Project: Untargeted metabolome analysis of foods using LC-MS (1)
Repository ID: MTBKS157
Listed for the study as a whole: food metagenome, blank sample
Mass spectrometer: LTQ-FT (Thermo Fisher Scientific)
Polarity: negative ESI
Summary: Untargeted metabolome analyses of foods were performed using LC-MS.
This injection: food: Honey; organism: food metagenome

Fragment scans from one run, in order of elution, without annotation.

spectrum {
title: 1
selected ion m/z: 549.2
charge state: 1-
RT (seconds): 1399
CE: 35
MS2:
503.2|100
341.1|2
}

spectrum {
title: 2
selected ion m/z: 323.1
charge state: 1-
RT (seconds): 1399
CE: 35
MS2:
160.9|100
233.1|77
305.2|52
113.0|38
143.0|35
277.1|24
178.9|19
221.1|18
101.0|16
203.1|12
125.0|11
293.2|8
215.1|7
141.9|6
}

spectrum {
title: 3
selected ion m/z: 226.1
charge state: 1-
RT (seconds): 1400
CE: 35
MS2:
180.0|100
179.1|26
182.0|4
122.1|2
182.9|2
142.1|2
89.0|2
154.1|1
166.2|1
207.8|1
}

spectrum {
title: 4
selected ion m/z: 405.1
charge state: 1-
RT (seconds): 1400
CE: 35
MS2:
359.0|100
314.9|61
307.4|48
279.1|35
357.2|31
387.3|31
230.8|31
345.3|29
225.3|28
288.4|26
175.1|24
343.4|20
360.9|20
386.3|18
}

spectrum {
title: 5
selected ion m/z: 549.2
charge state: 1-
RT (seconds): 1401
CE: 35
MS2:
503.3|100
459.1|3
387.3|2
505.0|1
386.3|1
}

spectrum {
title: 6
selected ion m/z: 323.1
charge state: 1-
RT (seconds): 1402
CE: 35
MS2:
161.0|100
233.0|76
305.2|49
112.9|34
143.0|29
277.1|29
221.1|25
179.1|21
100.9|20
203.1|15
166.9|8
293.1|8
275.2|8
125.0|7
}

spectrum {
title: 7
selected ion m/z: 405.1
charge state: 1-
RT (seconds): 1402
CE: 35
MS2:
359.1|100
387.3|81
279.3|31
375.2|23
225.1|22
243.0|22
273.3|20
189.1|18
315.0|18
385.0|17
223.2|16
376.7|15
285.0|14
361.2|14
}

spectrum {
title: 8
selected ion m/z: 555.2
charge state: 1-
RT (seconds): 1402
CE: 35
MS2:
509.3|100
537.5|2
375.3|1
467.3|1
}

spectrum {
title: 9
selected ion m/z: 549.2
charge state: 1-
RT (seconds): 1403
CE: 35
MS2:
503.3|100
459.2|2
531.4|1
}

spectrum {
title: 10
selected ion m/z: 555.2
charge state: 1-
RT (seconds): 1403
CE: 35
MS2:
509.2|100
465.3|1
426.9|1
}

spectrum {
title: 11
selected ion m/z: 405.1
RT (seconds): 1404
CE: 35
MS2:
359.2|100
225.1|39
387.3|37
315.0|33
361.2|29
285.0|29
375.3|25
343.3|14
345.0|12
324.2|11
199.3|11
306.9|11
297.3|10
333.1|10
}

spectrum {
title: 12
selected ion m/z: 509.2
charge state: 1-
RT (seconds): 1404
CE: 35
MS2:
429.3|100
375.1|96
213.2|23
399.2|19
237.1|17
411.3|16
279.1|10
419.2|9
267.2|8
239.2|8
319.2|6
255.2|6
321.3|4
309.2|4
}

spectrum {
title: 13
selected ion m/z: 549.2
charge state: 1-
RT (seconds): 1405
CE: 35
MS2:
504.1|100
459.8|11
430.1|5
528.3|5
490.5|3
424.3|3
370.3|3
532.3|3
388.2|3
332.5|2
443.5|2
519.5|2
543.1|2
381.2|1
}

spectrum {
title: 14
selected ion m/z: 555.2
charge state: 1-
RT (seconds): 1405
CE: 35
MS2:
509.3|100
510.8|1
393.1|1
}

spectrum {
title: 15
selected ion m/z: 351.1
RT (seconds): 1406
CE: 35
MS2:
305.1|100
323.1|4
179.0|4
287.0|2
142.9|2
275.1|1
245.1|1
124.8|1
261.1|1
}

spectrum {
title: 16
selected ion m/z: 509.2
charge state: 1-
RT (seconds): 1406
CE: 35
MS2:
429.2|100
375.3|88
213.2|19
399.2|18
237.2|15
411.3|15
267.2|8
239.2|7
419.1|7
279.2|7
249.2|6
291.2|5
319.2|5
255.1|4
}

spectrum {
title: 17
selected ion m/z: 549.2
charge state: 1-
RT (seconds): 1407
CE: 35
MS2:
504.2|100
503.6|13
370.1|10
460.2|3
490.1|3
342.0|3
430.1|3
345.3|2
488.5|2
532.0|2
506.1|2
530.1|1
198.0|1
226.6|1
}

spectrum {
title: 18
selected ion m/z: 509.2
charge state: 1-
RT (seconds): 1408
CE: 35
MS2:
429.2|100
375.2|97
213.2|20
399.2|19
237.2|19
411.3|17
419.0|8
267.1|7
279.0|7
239.2|7
319.2|6
491.2|5
291.3|5
255.1|5
}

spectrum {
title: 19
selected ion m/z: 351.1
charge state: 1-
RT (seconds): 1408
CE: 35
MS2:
305.1|100
323.2|4
179.0|3
143.0|2
160.9|2
286.9|1
307.1|1
333.1|1
}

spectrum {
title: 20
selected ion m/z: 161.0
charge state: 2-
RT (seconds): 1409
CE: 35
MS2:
112.9|100
100.9|72
130.9|66
143.0|54
58.9|29
89.0|24
117.2|19
133.0|16
92.6|13
74.7|12
128.9|11
98.7|10
72.8|8
82.9|8
}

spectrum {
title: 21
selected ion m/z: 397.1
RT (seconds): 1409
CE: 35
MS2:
323.2|100
351.1|86
369.1|5
353.0|3
235.3|2
379.2|2
305.3|2
303.3|2
307.3|2
306.6|2
337.2|2
178.9|1
}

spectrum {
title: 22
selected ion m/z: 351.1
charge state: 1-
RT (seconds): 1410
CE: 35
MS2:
305.0|100
323.2|5
179.0|5
143.0|3
275.0|2
112.9|1
189.1|1
321.1|1
286.9|1
}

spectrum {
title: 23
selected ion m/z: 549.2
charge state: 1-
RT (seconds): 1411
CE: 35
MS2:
504.3|100
503.3|10
370.2|8
460.1|6
520.3|3
530.3|3
459.4|2
386.2|2
487.5|2
324.0|2
531.6|2
469.2|2
502.2|2
438.3|1
}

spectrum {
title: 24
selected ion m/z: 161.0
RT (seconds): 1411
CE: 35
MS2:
113.0|100
130.7|40
73.0|31
101.0|30
143.1|30
89.0|19
82.9|18
74.8|11
129.0|10
133.1|9
70.8|8
97.0|7
117.1|6
88.2|6
}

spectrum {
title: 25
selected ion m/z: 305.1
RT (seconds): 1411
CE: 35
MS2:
142.9|100
287.1|93
125.0|70
215.1|57
161.0|47
197.1|41
113.0|39
275.0|38
178.9|31
245.1|30
259.2|30
101.0|25
127.0|22
277.2|20
}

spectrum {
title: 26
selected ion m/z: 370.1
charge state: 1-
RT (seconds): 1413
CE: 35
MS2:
324.1|100
323.1|38
350.3|1
280.1|1
234.1|1
}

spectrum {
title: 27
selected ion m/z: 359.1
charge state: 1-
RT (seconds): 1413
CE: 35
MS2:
179.0|100
257.1|49
315.3|47
341.2|38
313.2|34
323.2|34
222.9|21
112.9|17
271.1|16
262.8|16
299.2|15
331.1|14
287.1|12
152.9|12
}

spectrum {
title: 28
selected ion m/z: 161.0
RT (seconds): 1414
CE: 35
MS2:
143.0|100
130.9|98
112.9|60
88.9|46
100.9|37
132.9|34
84.9|20
71.0|19
83.0|16
117.0|15
96.9|15
124.9|10
99.0|9
59.0|8
}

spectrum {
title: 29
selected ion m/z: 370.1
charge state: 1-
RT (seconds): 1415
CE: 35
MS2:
324.1|100
323.2|27
280.3|1
}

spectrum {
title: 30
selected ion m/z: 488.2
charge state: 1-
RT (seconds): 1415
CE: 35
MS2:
308.3|100
164.0|40
236.0|28
290.2|14
186.1|13
307.7|11
416.1|9
398.1|8
260.2|8
248.1|8
179.0|6
222.1|6
146.9|5
174.2|4
}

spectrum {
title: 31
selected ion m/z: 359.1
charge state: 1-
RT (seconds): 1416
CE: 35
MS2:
179.0|100
223.0|26
341.2|25
323.2|24
299.2|22
313.2|21
315.2|17
269.1|14
250.6|13
257.0|12
271.0|12
152.8|10
297.2|9
330.5|8
}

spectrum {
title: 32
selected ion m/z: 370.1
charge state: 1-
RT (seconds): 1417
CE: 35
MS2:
324.1|100
323.2|23
}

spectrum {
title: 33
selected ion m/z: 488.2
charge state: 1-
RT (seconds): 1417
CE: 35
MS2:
308.1|100
164.0|29
236.0|24
290.1|11
186.1|10
179.0|7
222.1|5
248.0|5
260.1|5
416.2|5
398.2|4
206.0|4
246.1|4
228.1|4
}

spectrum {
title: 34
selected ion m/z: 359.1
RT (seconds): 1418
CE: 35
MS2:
179.0|100
341.0|39
269.1|32
315.2|31
323.3|26
153.1|19
257.1|19
317.2|16
299.2|15
256.5|15
287.1|15
313.0|14
185.3|13
340.1|13
}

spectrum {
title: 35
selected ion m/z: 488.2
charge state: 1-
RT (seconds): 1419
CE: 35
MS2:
308.1|100
164.1|35
236.1|30
186.1|11
290.2|10
248.0|7
228.1|6
246.1|6
398.3|5
416.0|5
260.2|5
222.0|4
179.0|4
146.9|4
}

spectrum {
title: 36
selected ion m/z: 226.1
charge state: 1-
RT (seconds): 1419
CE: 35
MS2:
180.0|100
179.0|17
182.1|4
178.4|2
208.2|1
114.0|1
198.1|1
155.1|1
207.5|1
}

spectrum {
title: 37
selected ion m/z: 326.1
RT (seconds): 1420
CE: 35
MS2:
236.1|100
278.2|57
206.1|56
308.1|29
164.1|25
264.1|13
246.2|12
266.2|8
161.0|5
248.0|3
101.0|3
174.0|2
260.2|2
224.0|1
}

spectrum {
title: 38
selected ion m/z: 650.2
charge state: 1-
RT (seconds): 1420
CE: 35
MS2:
308.2|100
395.2|48
578.1|47
470.1|22
236.1|22
221.2|17
560.4|16
290.1|16
605.5|15
341.1|14
186.1|10
632.3|10
485.0|8
323.2|7
}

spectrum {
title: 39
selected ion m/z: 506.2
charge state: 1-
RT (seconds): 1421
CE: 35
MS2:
326.1|100
343.3|78
416.3|78
415.3|60
428.3|34
164.0|34
235.8|29
386.1|28
431.0|25
470.1|18
445.8|14
344.1|14
497.0|12
341.3|11
}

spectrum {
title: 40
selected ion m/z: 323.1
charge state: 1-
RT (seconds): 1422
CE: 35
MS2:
160.9|100
233.0|80
305.1|56
112.9|32
142.9|29
277.1|19
179.0|19
101.0|18
221.1|15
203.1|14
125.0|10
293.2|7
235.2|7
275.1|7
}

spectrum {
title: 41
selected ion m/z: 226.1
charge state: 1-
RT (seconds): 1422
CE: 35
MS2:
180.0|100
179.0|21
208.0|4
182.0|3
142.8|2
183.1|1
134.9|1
}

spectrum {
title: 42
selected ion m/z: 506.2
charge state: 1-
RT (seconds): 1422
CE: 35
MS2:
326.1|100
415.4|29
343.3|26
385.7|12
416.3|10
206.1|10
370.3|10
462.1|8
459.6|8
460.4|8
386.3|7
164.0|7
445.2|7
344.3|6
}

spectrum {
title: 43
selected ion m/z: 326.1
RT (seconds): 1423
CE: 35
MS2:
236.1|100
278.1|58
206.1|47
308.2|32
164.0|30
246.1|12
264.1|10
266.0|4
174.1|4
307.5|3
248.0|3
101.1|3
282.2|2
162.9|1
}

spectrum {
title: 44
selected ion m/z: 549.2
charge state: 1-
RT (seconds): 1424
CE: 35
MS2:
503.2|100
459.2|3
531.5|2
341.0|1
}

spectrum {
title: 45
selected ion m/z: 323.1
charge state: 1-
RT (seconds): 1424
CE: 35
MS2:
161.0|100
233.1|88
305.2|45
113.0|36
277.1|35
143.0|30
100.9|21
221.0|21
203.1|18
178.9|16
125.1|10
293.1|8
118.9|8
263.1|8
}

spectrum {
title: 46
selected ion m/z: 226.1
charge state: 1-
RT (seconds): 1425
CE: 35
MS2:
180.0|100
178.9|23
182.1|5
208.9|2
197.8|2
164.1|2
152.2|1
}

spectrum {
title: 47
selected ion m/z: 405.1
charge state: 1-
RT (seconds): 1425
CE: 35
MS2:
359.2|100
375.4|60
387.1|35
361.1|32
315.2|31
345.2|29
225.0|26
125.0|23
343.1|21
273.0|20
357.4|19
290.0|19
377.4|18
373.4|18
}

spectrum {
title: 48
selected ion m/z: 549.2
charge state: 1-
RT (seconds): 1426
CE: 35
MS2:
503.3|100
459.2|2
387.5|1
442.7|1
505.4|1
485.3|1
}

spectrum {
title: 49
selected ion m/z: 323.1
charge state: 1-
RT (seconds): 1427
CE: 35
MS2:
160.9|100
233.1|78
305.1|48
113.0|34
143.0|33
277.1|28
101.0|23
221.0|17
178.9|16
203.1|11
235.1|10
125.0|9
293.2|8
275.1|8
}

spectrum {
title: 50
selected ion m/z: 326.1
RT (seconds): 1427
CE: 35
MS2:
236.0|100
278.2|52
206.1|39
308.1|30
164.1|22
264.0|9
246.2|8
266.0|5
100.9|3
174.1|3
160.9|2
248.0|1
281.9|1
}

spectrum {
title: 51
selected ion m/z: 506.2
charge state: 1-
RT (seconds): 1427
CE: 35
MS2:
326.1|100
343.3|21
415.4|21
370.0|20
426.1|13
344.1|11
463.4|11
459.1|10
416.3|8
181.0|7
397.9|7
487.3|7
354.6|6
195.3|6
}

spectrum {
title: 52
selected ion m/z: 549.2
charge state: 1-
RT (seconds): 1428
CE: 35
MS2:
503.3|100
441.7|3
531.3|3
458.8|3
505.4|2
459.4|1
387.3|1
369.2|1
}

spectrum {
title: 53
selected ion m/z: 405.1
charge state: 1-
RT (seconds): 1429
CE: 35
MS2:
359.2|100
315.1|30
375.2|28
387.1|27
345.9|20
341.3|20
331.2|20
279.0|18
361.4|18
345.2|14
242.9|13
367.3|13
301.1|12
224.3|8
}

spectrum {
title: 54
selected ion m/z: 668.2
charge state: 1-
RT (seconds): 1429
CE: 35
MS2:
326.1|100
236.1|20
488.4|9
278.1|8
622.1|6
578.5|6
308.2|6
506.0|6
608.3|5
264.0|4
206.1|3
632.2|3
399.6|2
624.3|2
}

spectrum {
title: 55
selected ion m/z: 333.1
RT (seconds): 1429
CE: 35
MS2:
287.1|100
243.1|8
161.0|3
209.0|3
171.1|2
289.3|2
315.1|1
273.3|1
269.0|1
305.2|1
199.0|1
125.0|1
}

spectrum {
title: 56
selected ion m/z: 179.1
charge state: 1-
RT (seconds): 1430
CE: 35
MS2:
136.0|100
162.1|94
163.0|60
144.1|52
113.9|39
90.0|36
119.9|29
102.0|29
122.1|25
152.0|21
161.5|19
130.3|14
110.0|13
125.8|11
}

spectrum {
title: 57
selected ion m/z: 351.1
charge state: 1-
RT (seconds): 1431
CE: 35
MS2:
305.0|100
323.2|4
142.9|3
179.0|3
189.0|2
113.0|2
161.0|1
320.2|1
274.9|1
307.1|1
333.2|1
}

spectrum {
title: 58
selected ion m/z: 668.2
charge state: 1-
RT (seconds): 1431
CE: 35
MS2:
326.1|100
278.2|21
236.1|19
609.9|8
487.5|7
206.1|6
578.5|5
648.6|4
622.1|4
506.3|4
308.0|4
638.8|3
260.0|3
351.2|3
}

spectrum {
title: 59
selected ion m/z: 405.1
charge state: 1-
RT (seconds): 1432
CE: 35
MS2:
359.1|100
387.1|44
225.0|31
243.1|19
377.5|14
345.2|12
279.0|11
361.2|11
315.1|11
369.4|11
150.9|7
180.9|6
242.1|6
388.5|6
}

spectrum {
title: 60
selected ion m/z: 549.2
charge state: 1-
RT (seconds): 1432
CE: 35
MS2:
504.2|100
460.1|21
370.1|14
530.0|9
506.2|5
388.4|3
430.4|2
532.2|2
385.3|2
520.4|2
418.4|2
326.4|2
216.1|1
357.5|1
}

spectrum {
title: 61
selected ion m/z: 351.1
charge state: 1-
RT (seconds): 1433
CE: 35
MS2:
305.1|100
323.3|6
179.0|4
160.9|2
142.9|2
286.9|2
245.0|1
170.9|1
291.0|1
333.1|1
215.0|1
320.1|1
}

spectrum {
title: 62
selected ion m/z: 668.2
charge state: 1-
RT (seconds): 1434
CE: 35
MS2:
326.0|100
236.1|16
443.3|5
488.5|5
278.2|5
578.2|5
206.1|4
606.2|4
308.0|3
341.0|3
622.2|3
560.2|3
248.2|3
638.0|2
}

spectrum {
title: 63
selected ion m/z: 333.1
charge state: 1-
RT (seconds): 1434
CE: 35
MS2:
287.0|100
243.2|5
315.1|2
124.9|2
161.0|2
289.2|2
152.9|2
241.1|1
288.2|1
273.0|1
285.0|1
}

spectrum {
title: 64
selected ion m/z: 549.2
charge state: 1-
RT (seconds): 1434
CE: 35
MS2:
504.2|100
370.1|35
460.2|28
503.4|15
388.5|10
530.3|9
459.1|3
370.7|3
429.9|3
476.3|3
490.2|3
501.9|3
208.0|3
532.3|2
}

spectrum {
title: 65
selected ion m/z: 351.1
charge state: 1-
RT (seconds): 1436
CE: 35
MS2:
305.1|100
323.2|6
178.9|4
143.0|3
287.1|2
189.1|2
171.0|1
275.1|1
261.1|1
}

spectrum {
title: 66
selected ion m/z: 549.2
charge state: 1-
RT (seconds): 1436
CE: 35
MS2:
504.2|100
460.3|18
430.3|8
388.1|8
370.2|8
530.2|5
503.1|5
349.2|3
490.4|3
305.1|2
459.6|2
385.4|2
429.1|2
341.2|2
}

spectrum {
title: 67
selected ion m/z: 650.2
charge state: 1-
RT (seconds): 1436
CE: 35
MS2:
308.2|100
395.2|49
383.2|32
578.1|31
470.2|28
560.2|28
487.9|20
632.2|19
236.1|18
290.2|14
425.0|10
559.4|10
281.2|9
341.0|8
}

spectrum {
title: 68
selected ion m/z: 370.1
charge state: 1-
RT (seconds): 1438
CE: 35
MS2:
324.2|100
323.1|52
350.1|3
}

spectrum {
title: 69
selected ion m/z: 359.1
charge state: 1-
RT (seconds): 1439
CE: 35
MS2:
179.0|100
315.0|30
322.9|29
331.2|26
125.1|20
344.1|17
341.2|17
263.2|16
295.2|16
339.2|12
289.0|11
267.2|11
305.0|10
313.2|10
}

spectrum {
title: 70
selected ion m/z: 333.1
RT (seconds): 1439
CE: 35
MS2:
287.0|100
243.0|6
289.2|3
273.2|2
315.2|2
161.1|2
241.1|2
209.1|1
153.0|1
125.1|1
305.2|1
242.4|1
}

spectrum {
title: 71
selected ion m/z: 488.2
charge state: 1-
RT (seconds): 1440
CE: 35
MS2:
308.2|100
164.1|22
236.1|13
186.2|12
398.3|8
248.0|8
290.0|7
470.2|6
179.1|5
206.1|5
174.1|5
222.2|4
416.1|4
246.2|3
}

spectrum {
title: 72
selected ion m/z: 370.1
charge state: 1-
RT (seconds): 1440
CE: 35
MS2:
324.1|100
323.1|18
350.2|4
280.2|1
}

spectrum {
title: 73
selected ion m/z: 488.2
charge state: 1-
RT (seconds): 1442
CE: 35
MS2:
308.1|100
164.0|24
236.1|18
186.1|13
290.2|12
398.2|11
246.0|8
174.1|6
248.2|6
470.3|5
228.1|5
222.1|4
206.0|4
416.1|3
}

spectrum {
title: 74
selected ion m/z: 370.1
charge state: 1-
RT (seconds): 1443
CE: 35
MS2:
324.2|100
323.1|19
350.2|2
}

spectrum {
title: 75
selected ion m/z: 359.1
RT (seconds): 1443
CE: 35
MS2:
179.0|100
315.3|75
341.2|71
269.1|39
342.2|30
314.7|28
329.2|26
323.1|21
197.1|14
244.3|13
263.0|13
267.2|13
299.0|13
313.1|12
}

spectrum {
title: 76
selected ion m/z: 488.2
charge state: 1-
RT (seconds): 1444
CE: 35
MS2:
308.3|100
164.0|20
186.1|17
236.1|15
398.2|11
290.2|11
470.2|8
246.1|6
174.2|6
248.1|4
228.1|3
323.3|3
260.1|3
179.1|3
}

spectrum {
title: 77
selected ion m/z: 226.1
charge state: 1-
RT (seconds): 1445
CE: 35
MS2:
180.0|100
179.1|21
164.1|3
207.9|3
182.2|3
178.3|2
198.3|2
197.3|1
154.0|1
113.2|1
143.0|1
}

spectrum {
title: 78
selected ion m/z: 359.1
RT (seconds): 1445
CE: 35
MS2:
179.0|100
315.1|54
323.2|27
341.2|25
239.3|18
269.2|15
312.9|15
194.1|14
254.1|13
143.1|13
340.5|13
215.1|12
229.2|12
197.2|12
}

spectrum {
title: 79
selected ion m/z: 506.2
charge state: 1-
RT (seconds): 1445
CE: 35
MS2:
461.2|100
417.1|49
327.1|48
497.7|25
431.0|24
484.8|19
343.4|18
326.3|17
445.1|14
489.6|13
387.1|12
252.0|11
325.6|11
486.3|10
}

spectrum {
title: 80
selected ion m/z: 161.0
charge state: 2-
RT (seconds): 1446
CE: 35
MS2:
113.0|100
130.9|68
101.0|52
143.0|23
88.9|20
97.0|17
173.7|11
103.0|9
99.0|8
128.7|8
84.9|8
87.0|7
132.9|7
117.1|4
}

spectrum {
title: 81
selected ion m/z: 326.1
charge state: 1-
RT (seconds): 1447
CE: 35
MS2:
236.0|100
278.1|65
164.0|25
206.1|25
308.0|16
266.1|7
264.0|5
246.2|4
248.1|4
161.0|3
100.9|3
174.0|1
260.2|1
}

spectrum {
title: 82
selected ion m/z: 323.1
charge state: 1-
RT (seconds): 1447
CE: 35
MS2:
161.0|100
233.0|79
305.1|44
112.9|35
277.1|29
142.9|26
179.0|22
221.0|19
101.0|16
203.1|11
293.2|8
263.2|7
275.1|6
235.2|6
}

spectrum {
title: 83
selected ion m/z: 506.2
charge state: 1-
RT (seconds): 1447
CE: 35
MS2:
326.1|100
415.2|17
236.1|11
164.1|9
446.4|8
416.1|7
445.2|4
343.2|4
316.9|4
299.3|4
487.7|4
278.3|4
488.4|3
370.1|3
}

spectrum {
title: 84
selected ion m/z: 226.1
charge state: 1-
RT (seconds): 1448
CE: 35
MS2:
180.0|100
179.1|24
208.1|3
154.0|3
111.0|2
}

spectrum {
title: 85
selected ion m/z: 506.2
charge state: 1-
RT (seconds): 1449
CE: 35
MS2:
326.1|100
415.1|21
164.1|11
236.1|10
344.3|8
488.4|8
445.3|7
416.3|7
487.4|7
343.3|7
444.4|7
385.2|6
278.2|6
179.3|5
}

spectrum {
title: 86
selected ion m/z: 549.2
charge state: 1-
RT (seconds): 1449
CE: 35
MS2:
503.3|100
459.0|4
387.2|2
531.1|2
341.2|1
}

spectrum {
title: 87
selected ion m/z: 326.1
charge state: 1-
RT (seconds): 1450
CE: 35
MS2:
236.0|100
278.1|63
164.1|27
206.1|24
308.2|14
266.1|8
246.2|4
264.1|3
161.0|3
248.2|3
307.6|2
101.0|2
174.0|2
290.1|1
}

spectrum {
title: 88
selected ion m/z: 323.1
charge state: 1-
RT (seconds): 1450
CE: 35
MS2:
160.9|100
233.1|91
305.2|58
113.0|37
143.0|36
277.1|34
221.1|24
179.0|21
100.9|18
203.0|15
125.0|11
275.1|11
235.1|10
215.1|9
}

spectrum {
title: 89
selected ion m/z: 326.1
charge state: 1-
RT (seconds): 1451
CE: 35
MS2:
236.1|100
278.2|61
164.1|30
206.1|18
308.1|13
266.1|6
246.2|5
264.1|4
161.0|3
100.9|2
248.1|2
}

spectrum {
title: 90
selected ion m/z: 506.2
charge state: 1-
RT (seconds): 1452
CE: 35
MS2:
326.1|100
415.1|11
236.0|9
487.6|7
414.3|7
386.6|5
343.3|5
278.3|4
416.3|3
446.2|3
460.2|3
342.5|2
323.3|2
344.3|2
}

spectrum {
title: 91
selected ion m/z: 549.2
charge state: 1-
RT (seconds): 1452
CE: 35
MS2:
503.3|100
459.3|4
505.1|2
458.6|1
}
